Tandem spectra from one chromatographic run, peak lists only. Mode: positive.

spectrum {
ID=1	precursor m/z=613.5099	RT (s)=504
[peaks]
pic 166.059 / 58
pic 193.970 / 98
pic 228.099 / 70
pic 255.236 / 58
pic 278.247 / 65
pic 323.080 / 68
pic 329.242 / 1000
pic 330.242 / 204
pic 331.249 / 96
pic 333.294 / 58
pic 355.227 / 64
pic 372.096 / 56
pic 499.387 / 61
pic 503.429 / 53
pic 537.372 / 62
pic 546.425 / 59
pic 555.811 / 64
pic 592.378 / 67
pic 610.132 / 79
pic 611.451 / 53
pic 611.593 / 75
pic 611.711 / 58
}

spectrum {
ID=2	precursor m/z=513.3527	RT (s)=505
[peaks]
pic 177.811 / 338
pic 178.978 / 302
pic 236.998 / 228
pic 281.100 / 331
pic 281.267 / 412
pic 297.216 / 676
pic 339.243 / 228
pic 340.237 / 228
pic 355.276 / 382
pic 360.177 / 302
pic 372.265 / 323
pic 397.240 / 302
pic 397.278 / 257
pic 432.388 / 257
pic 433.378 / 279
pic 456.321 / 287
pic 476.453 / 404
pic 490.408 / 309
pic 494.461 / 463
pic 510.488 / 272
pic 511.364 / 250
pic 513.353 / 1000
}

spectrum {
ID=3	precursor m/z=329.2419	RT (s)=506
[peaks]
pic 102.104 / 55
pic 113.066 / 64
pic 149.889 / 70
pic 181.158 / 54
pic 186.156 / 41
pic 206.132 / 56
pic 207.177 / 70
pic 207.962 / 49
pic 212.873 / 57
pic 215.202 / 45
pic 245.140 / 51
pic 247.248 / 58
pic 261.989 / 48
pic 263.120 / 48
pic 268.279 / 51
pic 271.224 / 42
pic 285.281 / 65
pic 286.281 / 273
pic 287.275 / 42
pic 291.122 / 43
pic 327.258 / 43
pic 329.243 / 1000
}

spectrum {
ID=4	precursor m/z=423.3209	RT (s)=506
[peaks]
pic 93.047 / 91
pic 133.106 / 89
pic 135.121 / 70
pic 149.093 / 75
pic 175.152 / 85
pic 181.053 / 75
pic 226.884 / 81
pic 295.242 / 77
pic 300.142 / 110
pic 319.146 / 75
pic 320.178 / 73
pic 321.137 / 97
pic 341.189 / 91
pic 352.315 / 95
pic 357.229 / 75
pic 359.203 / 89
pic 361.190 / 73
pic 366.337 / 87
pic 421.180 / 75
pic 421.243 / 75
pic 421.306 / 195
pic 423.322 / 1000
}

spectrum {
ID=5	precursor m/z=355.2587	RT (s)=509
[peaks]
pic 166.036 / 95
pic 214.196 / 115
pic 226.950 / 65
pic 285.189 / 81
pic 287.203 / 65
pic 288.912 / 76
pic 294.859 / 62
pic 295.184 / 69
pic 295.273 / 74
pic 295.324 / 118
pic 296.266 / 111
pic 309.283 / 92
pic 314.287 / 146
pic 331.297 / 201
pic 332.140 / 53
pic 352.001 / 35
pic 353.238 / 92
pic 353.264 / 88
pic 355.256 / 1000
}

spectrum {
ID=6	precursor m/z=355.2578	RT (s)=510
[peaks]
pic 97.046 / 588
pic 111.065 / 588
pic 111.117 / 706
pic 136.122 / 676
pic 138.136 / 485
pic 151.127 / 426
pic 211.195 / 588
pic 222.745 / 603
pic 225.824 / 559
pic 241.991 / 617
pic 281.284 / 412
pic 288.202 / 735
pic 293.269 / 647
pic 296.276 / 470
pic 313.310 / 809
pic 327.287 / 412
pic 331.302 / 1000
pic 332.311 / 617
pic 336.069 / 426
pic 337.311 / 662
pic 349.329 / 470
pic 353.096 / 456
}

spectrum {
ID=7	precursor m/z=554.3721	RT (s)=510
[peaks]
pic 127.106 / 67
pic 144.024 / 123
pic 298.269 / 91
pic 299.270 / 138
pic 331.169 / 89
pic 363.949 / 80
pic 380.781 / 69
pic 393.062 / 62
pic 425.521 / 150
pic 524.363 / 158
pic 524.869 / 165
pic 537.488 / 74
pic 538.332 / 105
pic 543.842 / 85
pic 543.883 / 114
pic 544.886 / 105
pic 551.349 / 134
pic 551.485 / 74
pic 551.656 / 114
pic 551.887 / 80
pic 552.405 / 109
pic 554.370 / 1000
}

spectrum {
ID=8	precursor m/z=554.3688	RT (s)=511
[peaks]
pic 247.211 / 141
pic 280.267 / 137
pic 287.210 / 130
pic 352.905 / 155
pic 417.736 / 180
pic 440.229 / 120
pic 445.343 / 123
pic 487.288 / 130
pic 502.193 / 130
pic 516.341 / 162
pic 519.879 / 141
pic 523.284 / 134
pic 524.358 / 578
pic 524.855 / 120
pic 525.050 / 123
pic 533.155 / 137
pic 538.467 / 162
pic 543.378 / 201
pic 551.340 / 176
pic 551.485 / 158
pic 551.887 / 204
pic 554.372 / 1000
}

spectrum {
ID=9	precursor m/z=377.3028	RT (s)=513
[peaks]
pic 149.004 / 57
pic 191.833 / 49
pic 202.103 / 54
pic 227.277 / 49
pic 267.781 / 64
pic 286.094 / 52
pic 306.887 / 52
pic 316.702 / 59
pic 317.315 / 71
pic 323.095 / 65
pic 327.021 / 68
pic 327.741 / 90
pic 333.193 / 61
pic 333.255 / 51
pic 334.313 / 43
pic 337.918 / 39
pic 363.433 / 45
pic 371.326 / 48
pic 375.152 / 39
pic 375.210 / 59
pic 375.290 / 58
pic 377.304 / 1000
}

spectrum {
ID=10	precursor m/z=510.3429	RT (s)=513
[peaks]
pic 123.040 / 115
pic 142.937 / 75
pic 200.249 / 110
pic 214.152 / 108
pic 233.169 / 88
pic 273.198 / 108
pic 301.219 / 93
pic 303.160 / 91
pic 358.269 / 119
pic 371.265 / 84
pic 377.306 / 82
pic 383.322 / 108
pic 397.213 / 99
pic 430.283 / 91
pic 487.315 / 95
pic 503.291 / 113
pic 506.355 / 82
pic 507.327 / 161
pic 507.869 / 82
pic 508.354 / 88
pic 508.677 / 243
pic 510.346 / 1000
}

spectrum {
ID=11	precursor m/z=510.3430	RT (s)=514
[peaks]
pic 123.042 / 120
pic 161.121 / 127
pic 201.117 / 144
pic 214.148 / 205
pic 226.950 / 130
pic 233.175 / 92
pic 244.231 / 116
pic 305.239 / 103
pic 374.878 / 110
pic 376.336 / 82
pic 401.273 / 116
pic 430.925 / 171
pic 441.312 / 92
pic 443.011 / 130
pic 443.342 / 110
pic 474.774 / 127
pic 478.859 / 202
pic 507.246 / 79
pic 507.304 / 178
pic 507.865 / 164
pic 508.404 / 137
pic 510.343 / 1000
}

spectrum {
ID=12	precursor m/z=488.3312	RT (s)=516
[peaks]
pic 146.992 / 170
pic 172.118 / 321
pic 226.944 / 214
pic 227.994 / 94
pic 310.106 / 270
pic 313.124 / 239
pic 351.012 / 195
pic 353.276 / 214
pic 354.890 / 201
pic 413.294 / 252
pic 440.142 / 176
pic 448.802 / 101
pic 478.798 / 308
pic 485.090 / 75
pic 485.725 / 82
pic 486.546 / 195
pic 488.334 / 1000
}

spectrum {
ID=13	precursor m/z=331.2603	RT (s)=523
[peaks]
pic 205.188 / 156
pic 212.896 / 49
pic 216.059 / 53
pic 216.161 / 115
pic 222.160 / 173
pic 293.236 / 206
pic 293.262 / 119
pic 297.263 / 82
pic 318.173 / 189
pic 320.770 / 78
pic 329.234 / 169
pic 331.265 / 1000
}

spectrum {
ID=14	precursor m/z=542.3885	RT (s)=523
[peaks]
pic 135.116 / 281
pic 185.139 / 343
pic 214.153 / 1000
pic 231.201 / 308
pic 232.206 / 438
pic 289.245 / 336
pic 311.211 / 274
pic 330.224 / 363
pic 347.277 / 267
pic 369.267 / 329
pic 407.962 / 281
pic 409.161 / 343
pic 427.305 / 329
pic 430.264 / 294
pic 443.296 / 315
pic 445.326 / 384
pic 479.233 / 308
pic 484.358 / 288
pic 493.339 / 294
pic 506.479 / 301
pic 526.457 / 288
pic 540.389 / 281
}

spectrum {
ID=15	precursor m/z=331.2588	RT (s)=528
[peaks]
pic 128.865 / 34
pic 166.131 / 97
pic 169.967 / 199
pic 220.006 / 34
pic 240.794 / 176
pic 290.158 / 170
pic 293.251 / 216
pic 329.164 / 244
pic 329.248 / 216
pic 331.257 / 1000
}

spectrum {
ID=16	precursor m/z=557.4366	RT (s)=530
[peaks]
pic 244.776 / 94
pic 296.711 / 81
pic 301.226 / 66
pic 339.104 / 69
pic 354.890 / 75
pic 362.925 / 69
pic 390.962 / 82
pic 492.358 / 73
pic 495.512 / 79
pic 513.410 / 69
pic 523.520 / 71
pic 533.679 / 77
pic 537.617 / 71
pic 546.975 / 88
pic 553.878 / 116
pic 554.387 / 154
pic 554.890 / 97
pic 554.944 / 122
pic 555.113 / 141
pic 555.432 / 79
pic 555.501 / 105
pic 557.436 / 1000
}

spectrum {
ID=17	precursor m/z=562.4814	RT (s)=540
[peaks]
pic 226.951 / 266
pic 294.937 / 182
pic 314.297 / 217
pic 362.926 / 518
pic 425.253 / 308
pic 430.910 / 329
pic 491.341 / 308
pic 493.249 / 224
pic 494.258 / 245
pic 495.245 / 259
pic 496.322 / 252
pic 497.364 / 252
pic 498.892 / 259
pic 528.252 / 350
pic 559.274 / 210
pic 559.441 / 182
pic 559.491 / 266
pic 560.433 / 182
pic 560.500 / 238
pic 560.535 / 189
pic 560.635 / 175
pic 562.479 / 1000
}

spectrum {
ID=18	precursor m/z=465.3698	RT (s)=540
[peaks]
pic 102.108 / 40
pic 135.053 / 51
pic 166.207 / 59
pic 226.940 / 54
pic 227.952 / 28
pic 249.101 / 43
pic 254.759 / 44
pic 293.848 / 40
pic 358.158 / 48
pic 380.334 / 46
pic 384.108 / 52
pic 390.379 / 42
pic 394.942 / 51
pic 401.303 / 29
pic 449.830 / 51
pic 454.214 / 43
pic 460.535 / 19
pic 462.292 / 59
pic 463.348 / 38
pic 465.369 / 1000
}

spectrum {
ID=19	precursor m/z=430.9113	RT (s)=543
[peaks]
pic 90.975 / 107
pic 158.963 / 112
pic 161.148 / 83
pic 189.996 / 99
pic 197.009 / 49
pic 226.770 / 112
pic 226.952 / 1000
pic 227.031 / 60
pic 236.049 / 52
pic 238.059 / 52
pic 250.731 / 44
pic 272.787 / 31
pic 292.901 / 94
pic 294.938 / 115
pic 317.215 / 128
pic 362.940 / 115
pic 366.254 / 34
pic 383.294 / 117
pic 391.355 / 86
pic 428.335 / 60
pic 428.380 / 89
pic 429.301 / 55
}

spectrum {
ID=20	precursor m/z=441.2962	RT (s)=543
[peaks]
pic 303.146 / 387
pic 305.907 / 153
pic 346.074 / 193
pic 371.172 / 180
pic 395.144 / 153
pic 401.296 / 80
pic 434.270 / 213
pic 438.331 / 153
pic 439.053 / 100
pic 439.503 / 153
pic 441.296 / 1000
}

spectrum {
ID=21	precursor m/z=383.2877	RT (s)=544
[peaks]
pic 140.039 / 420
pic 147.944 / 680
pic 211.094 / 700
pic 274.796 / 820
pic 287.166 / 600
pic 287.915 / 460
pic 291.027 / 620
pic 317.910 / 640
pic 353.212 / 1000
pic 380.840 / 720
pic 381.244 / 840
pic 381.285 / 820
}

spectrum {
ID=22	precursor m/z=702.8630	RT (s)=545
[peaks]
pic 158.966 / 429
pic 226.959 / 283
pic 297.177 / 196
pic 300.891 / 192
pic 308.150 / 137
pic 362.927 / 221
pic 362.934 / 192
pic 430.917 / 1000
pic 431.922 / 217
pic 485.269 / 150
pic 498.896 / 438
pic 566.892 / 408
pic 567.898 / 150
pic 631.495 / 167
pic 669.455 / 196
pic 673.122 / 221
pic 691.468 / 246
pic 699.440 / 221
pic 699.535 / 146
pic 699.594 / 158
pic 700.451 / 196
pic 702.860 / 142
}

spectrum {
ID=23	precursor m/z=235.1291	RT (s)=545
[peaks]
pic 91.931 / 163
pic 187.955 / 97
pic 203.151 / 123
pic 220.097 / 113
pic 222.006 / 100
pic 235.131 / 1000
}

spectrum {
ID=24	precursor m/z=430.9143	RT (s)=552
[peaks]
pic 113.874 / 57
pic 158.965 / 122
pic 207.867 / 76
pic 213.271 / 57
pic 223.259 / 76
pic 226.951 / 1000
pic 227.001 / 53
pic 227.958 / 80
pic 228.229 / 46
pic 252.879 / 87
pic 294.932 / 85
pic 296.916 / 57
pic 311.288 / 62
pic 320.862 / 103
pic 360.332 / 87
pic 362.925 / 85
pic 363.072 / 74
pic 428.276 / 99
pic 428.367 / 90
pic 429.317 / 159
pic 429.368 / 74
}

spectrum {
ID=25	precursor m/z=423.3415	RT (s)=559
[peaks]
pic 213.019 / 61
pic 226.965 / 63
pic 255.099 / 67
pic 322.155 / 90
pic 354.905 / 65
pic 369.882 / 54
pic 419.414 / 48
pic 420.169 / 42
pic 421.335 / 86
pic 421.369 / 57
pic 423.347 / 1000
}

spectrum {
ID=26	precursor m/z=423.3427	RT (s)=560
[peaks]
pic 113.022 / 93
pic 218.910 / 130
pic 226.960 / 112
pic 284.898 / 47
pic 358.190 / 84
pic 400.676 / 161
pic 420.379 / 112
pic 421.231 / 47
pic 421.693 / 65
pic 423.346 / 1000
}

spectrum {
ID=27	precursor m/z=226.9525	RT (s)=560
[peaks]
pic 90.976 / 326
pic 117.148 / 217
pic 158.966 / 1000
pic 186.988 / 279
pic 212.215 / 302
}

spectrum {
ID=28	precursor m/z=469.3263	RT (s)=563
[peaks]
pic 121.101 / 474
pic 198.010 / 368
pic 200.950 / 316
pic 240.118 / 368
pic 245.933 / 242
pic 265.957 / 432
pic 270.226 / 358
pic 276.878 / 137
pic 313.762 / 653
pic 333.070 / 358
pic 333.237 / 284
pic 360.321 / 274
pic 401.915 / 326
pic 427.363 / 411
pic 428.376 / 316
pic 466.358 / 769
pic 466.514 / 295
pic 467.301 / 684
pic 467.380 / 400
pic 469.331 / 1000
}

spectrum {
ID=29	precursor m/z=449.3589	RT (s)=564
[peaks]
pic 107.968 / 74
pic 149.021 / 190
pic 176.009 / 208
pic 189.988 / 231
pic 195.000 / 231
pic 200.060 / 144
pic 204.094 / 88
pic 226.947 / 292
pic 228.265 / 153
pic 243.948 / 269
pic 259.024 / 181
pic 261.027 / 130
pic 352.809 / 190
pic 368.810 / 88
pic 381.309 / 120
pic 382.289 / 148
pic 386.363 / 148
pic 405.281 / 176
pic 413.800 / 144
pic 447.262 / 273
pic 447.344 / 167
pic 449.358 / 1000
}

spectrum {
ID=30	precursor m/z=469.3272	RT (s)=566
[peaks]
pic 129.986 / 81
pic 132.077 / 76
pic 150.009 / 67
pic 206.095 / 78
pic 236.900 / 79
pic 247.186 / 90
pic 264.926 / 62
pic 297.950 / 50
pic 331.242 / 69
pic 336.938 / 59
pic 345.886 / 76
pic 401.305 / 55
pic 407.296 / 83
pic 411.064 / 79
pic 412.227 / 64
pic 437.207 / 62
pic 460.819 / 52
pic 463.347 / 50
pic 466.381 / 81
pic 467.366 / 112
pic 467.783 / 95
pic 469.331 / 1000
}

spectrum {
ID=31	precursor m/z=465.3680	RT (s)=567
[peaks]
pic 132.989 / 306
pic 236.876 / 165
pic 237.179 / 273
pic 275.014 / 314
pic 300.815 / 322
pic 318.213 / 256
pic 385.027 / 364
pic 397.086 / 264
pic 397.288 / 165
pic 446.251 / 339
pic 452.694 / 174
pic 463.163 / 264
pic 463.261 / 281
pic 463.291 / 314
pic 463.346 / 479
pic 465.372 / 1000
}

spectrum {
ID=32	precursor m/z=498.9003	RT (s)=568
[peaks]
pic 120.145 / 75
pic 138.138 / 115
pic 140.905 / 94
pic 226.952 / 1000
pic 227.948 / 124
pic 247.164 / 75
pic 294.942 / 221
pic 362.924 / 275
pic 363.931 / 87
pic 366.906 / 82
pic 367.188 / 87
pic 430.341 / 169
pic 430.913 / 171
pic 431.330 / 87
pic 435.382 / 101
pic 455.298 / 92
pic 457.126 / 143
pic 478.454 / 85
pic 496.309 / 106
pic 496.394 / 80
pic 496.802 / 80
pic 497.384 / 108
}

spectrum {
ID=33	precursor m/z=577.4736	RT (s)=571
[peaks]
pic 142.940 / 562
pic 216.161 / 479
pic 230.934 / 448
pic 252.885 / 323
pic 303.226 / 438
pic 331.213 / 427
pic 362.938 / 406
pic 436.084 / 323
pic 449.258 / 396
pic 507.394 / 344
pic 511.320 / 302
pic 533.256 / 365
pic 544.464 / 417
pic 562.500 / 365
pic 571.833 / 354
pic 574.382 / 417
pic 574.420 / 458
pic 574.573 / 375
pic 575.317 / 281
pic 575.413 / 323
pic 575.733 / 312
pic 577.474 / 1000
}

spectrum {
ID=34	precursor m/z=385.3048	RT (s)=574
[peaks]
pic 144.974 / 146
pic 201.990 / 151
pic 315.191 / 211
pic 382.275 / 206
pic 383.276 / 317
pic 383.322 / 70
pic 385.305 / 1000
}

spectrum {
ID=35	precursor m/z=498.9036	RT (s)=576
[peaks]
pic 133.994 / 102
pic 137.013 / 116
pic 158.958 / 116
pic 204.808 / 133
pic 215.237 / 133
pic 225.934 / 85
pic 226.952 / 1000
pic 228.963 / 213
pic 238.222 / 105
pic 278.194 / 102
pic 294.937 / 198
pic 295.940 / 99
pic 362.923 / 456
pic 363.930 / 127
pic 364.933 / 122
pic 430.917 / 164
pic 431.921 / 113
pic 457.091 / 82
pic 495.857 / 156
pic 496.389 / 116
pic 496.824 / 99
pic 497.378 / 108
}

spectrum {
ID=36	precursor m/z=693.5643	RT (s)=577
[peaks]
pic 158.963 / 136
pic 265.097 / 133
pic 285.192 / 146
pic 301.222 / 136
pic 366.935 / 126
pic 377.239 / 129
pic 422.889 / 126
pic 430.910 / 122
pic 443.350 / 122
pic 468.303 / 156
pic 490.324 / 153
pic 519.334 / 126
pic 571.047 / 122
pic 576.424 / 150
pic 650.628 / 143
pic 671.104 / 197
pic 671.748 / 235
pic 689.438 / 133
pic 690.802 / 163
pic 691.469 / 357
pic 691.823 / 143
pic 693.563 / 1000
}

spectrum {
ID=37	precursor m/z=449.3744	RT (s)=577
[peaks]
pic 149.091 / 58
pic 164.917 / 62
pic 180.977 / 65
pic 184.879 / 71
pic 226.956 / 91
pic 259.027 / 122
pic 261.027 / 91
pic 311.927 / 66
pic 315.205 / 57
pic 327.755 / 62
pic 346.033 / 57
pic 362.943 / 72
pic 368.822 / 65
pic 375.409 / 71
pic 375.957 / 68
pic 378.896 / 58
pic 379.927 / 78
pic 381.289 / 58
pic 405.201 / 57
pic 430.227 / 57
pic 447.245 / 102
pic 449.376 / 1000
}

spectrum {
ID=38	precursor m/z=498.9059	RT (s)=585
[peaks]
pic 79.910 / 77
pic 90.977 / 100
pic 158.968 / 100
pic 165.001 / 71
pic 182.903 / 73
pic 184.974 / 88
pic 219.908 / 77
pic 225.746 / 65
pic 226.950 / 1000
pic 227.958 / 158
pic 294.942 / 70
pic 330.257 / 75
pic 362.926 / 361
pic 385.206 / 71
pic 395.156 / 90
pic 430.919 / 138
pic 455.145 / 71
pic 474.340 / 102
pic 496.319 / 66
pic 497.283 / 80
pic 497.317 / 75
pic 498.911 / 87
}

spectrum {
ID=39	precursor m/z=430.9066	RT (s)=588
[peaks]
pic 86.053 / 52
pic 90.981 / 137
pic 118.131 / 75
pic 158.958 / 134
pic 158.966 / 60
pic 185.827 / 57
pic 195.105 / 42
pic 226.881 / 65
pic 226.952 / 1000
pic 227.010 / 57
pic 227.082 / 51
pic 227.955 / 161
pic 228.957 / 54
pic 294.942 / 88
pic 295.129 / 44
pic 320.867 / 72
pic 347.431 / 47
pic 362.927 / 59
pic 388.836 / 52
pic 415.243 / 55
pic 428.223 / 52
pic 429.321 / 60
}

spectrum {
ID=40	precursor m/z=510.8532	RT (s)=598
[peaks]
pic 226.947 / 1000
pic 288.926 / 246
pic 300.936 / 299
pic 305.866 / 336
pic 306.893 / 179
pic 317.868 / 216
pic 350.893 / 254
pic 354.882 / 224
pic 355.190 / 254
pic 431.107 / 306
pic 441.287 / 246
pic 442.864 / 216
pic 449.802 / 328
pic 463.818 / 261
pic 471.332 / 261
pic 481.829 / 284
pic 493.100 / 231
pic 497.152 / 157
pic 508.318 / 164
pic 509.139 / 321
pic 509.251 / 224
pic 509.332 / 149
}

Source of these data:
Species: Homo sapiens
Mass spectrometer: maXis
Preparation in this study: Skin swabs extracted in 50% ethanol, analysed by LC-MS/MS on a Bruker maXis qTOF.
Material: facial skin swab
Time: day 6
Project: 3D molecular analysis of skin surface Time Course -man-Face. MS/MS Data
